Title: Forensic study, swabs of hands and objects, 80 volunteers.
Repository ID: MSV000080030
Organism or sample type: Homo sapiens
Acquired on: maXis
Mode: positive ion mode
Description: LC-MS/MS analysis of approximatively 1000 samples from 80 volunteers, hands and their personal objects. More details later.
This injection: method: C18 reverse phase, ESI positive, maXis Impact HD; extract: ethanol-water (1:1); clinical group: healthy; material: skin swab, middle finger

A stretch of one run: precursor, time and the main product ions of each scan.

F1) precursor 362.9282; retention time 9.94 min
{'226.9507' '100.0'; '90.9762' '93.5'; '158.9630' '72.9'; '160.0367' '27.1'; '227.9573' '21.4'; '264.8746' '21.0'; '294.9323' '21.0'; '252.0505' '20.5'; '246.8825' '19.7'; '338.9047' '19.7'; '307.1727' '19.2'; '333.2924' '17.9'; '179.0833' '16.6'; '172.9725' '15.7'; '159.9637' '14.8'; '347.3036' '14.4'; '318.1639' '13.5'; '310.3234' '7.4'; '106.9434' '6.5'; '361.3765' '5.7'}

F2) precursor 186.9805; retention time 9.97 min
{'119.9753' '100.0'; '163.9628' '77.3'; '118.9668' '68.5'; '145.9557' '62.6'; '181.9765' '60.1'; '118.9448' '42.7'; '177.0111' '30.3'; '84.9613' '24.7'; '101.9632' '24.7'; '162.9716' '24.5'; '129.9718' '22.0'; '114.9721' '17.4'; '164.9617' '17.4'; '116.9505' '16.9'; '125.9948' '16.7'; '142.9882' '16.7'; '167.0420' '16.4'; '84.9751' '15.1'; '100.9554' '14.9'; '100.9727' '14.4'; '144.9536' '14.4'; '87.0453' '14.1'; '141.9875' '14.1'; '146.9493' '14.1'; '153.9565' '13.9'; '181.9480' '13.9'; '127.9729' '13.6'; '145.0015' '13.6'}

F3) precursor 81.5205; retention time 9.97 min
{'79.0176' '100.0'; '79.5206' '9.8'; '81.5165' '8.3'; '76.5165' '6.9'}

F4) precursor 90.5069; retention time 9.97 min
{'88.0234' '100.0'; '79.0177' '75.7'; '87.0040' '13.6'; '78.0016' '7.6'; '80.0195' '7.6'; '88.1039' '6.6'; '78.9049' '4.6'}

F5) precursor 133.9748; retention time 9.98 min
{'115.9646' '100.0'; '133.9739' '92.2'; '119.0207' '75.9'; '84.9631' '69.8'; '110.0239' '68.9'; '121.9950' '68.1'; '103.9750' '66.4'; '103.9203' '60.4'; '121.9709' '60.4'; '125.9792' '58.6'; '132.0274' '56.9'; '116.9694' '47.4'; '131.9749' '41.4'; '120.9893' '39.6'; '99.9824' '38.8'; '114.9742' '26.7'}

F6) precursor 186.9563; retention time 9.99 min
{'163.9408' '100.0'; '181.9511' '83.8'; '145.9563' '43.5'; '119.9503' '40.0'; '146.9579' '38.6'; '114.9734' '35.2'; '101.9378' '34.1'; '118.9456' '31.0'; '163.9703' '30.3'; '181.9736' '30.3'; '119.9769' '28.3'; '142.9913' '27.6'; '113.0258' '25.9'; '186.9574' '25.2'; '126.9874' '24.5'; '144.9633' '24.1'; '116.9513' '22.4'; '125.9925' '22.4'; '164.9637' '22.4'; '184.1243' '22.4'; '129.9774' '21.7'; '163.0656' '21.7'; '159.9633' '21.4'; '100.9328' '20.7'; '145.9942' '20.7'; '101.9679' '19.7'; '91.9551' '19.0'; '162.9662' '18.6'}

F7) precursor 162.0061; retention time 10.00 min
{'143.9968' '100.0'; '162.0053' '76.0'; '84.9606' '68.3'; '141.9567' '58.7'; '125.9910' '45.5'; '142.9716' '37.7'; '147.9800' '37.7'; '117.0597' '35.3'; '152.9543' '34.1'; '81.0738' '33.5'; '99.9665' '32.3'; '97.9672' '31.1'; '117.9799' '29.3'; '153.9609' '28.7'; '133.9673' '28.1'; '126.9628' '27.5'; '116.9712' '27.0'; '150.0719' '26.3'; '114.9657' '24.0'; '159.9633' '19.2'; '115.9889' '18.0'; '157.9732' '8.4'; '148.9732' '6.0'}

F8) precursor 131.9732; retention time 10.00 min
{'113.9647' '100.0'; '131.9740' '68.8'; '114.9665' '27.0'; '110.0197' '17.3'; '102.0683' '16.8'; '111.0207' '16.4'; '98.0204' '15.0'; '109.0161' '14.2'; '109.0440' '14.2'; '125.9858' '13.9'; '107.0213' '13.3'; '112.0242' '13.0'; '116.9952' '12.2'; '115.9675' '11.5'; '117.9583' '11.5'; '90.9040' '11.1'; '90.9449' '9.7'; '121.9423' '9.7'; '91.0064' '9.5'; '116.9694' '9.1'; '112.9688' '7.7'; '114.1048' '7.3'}
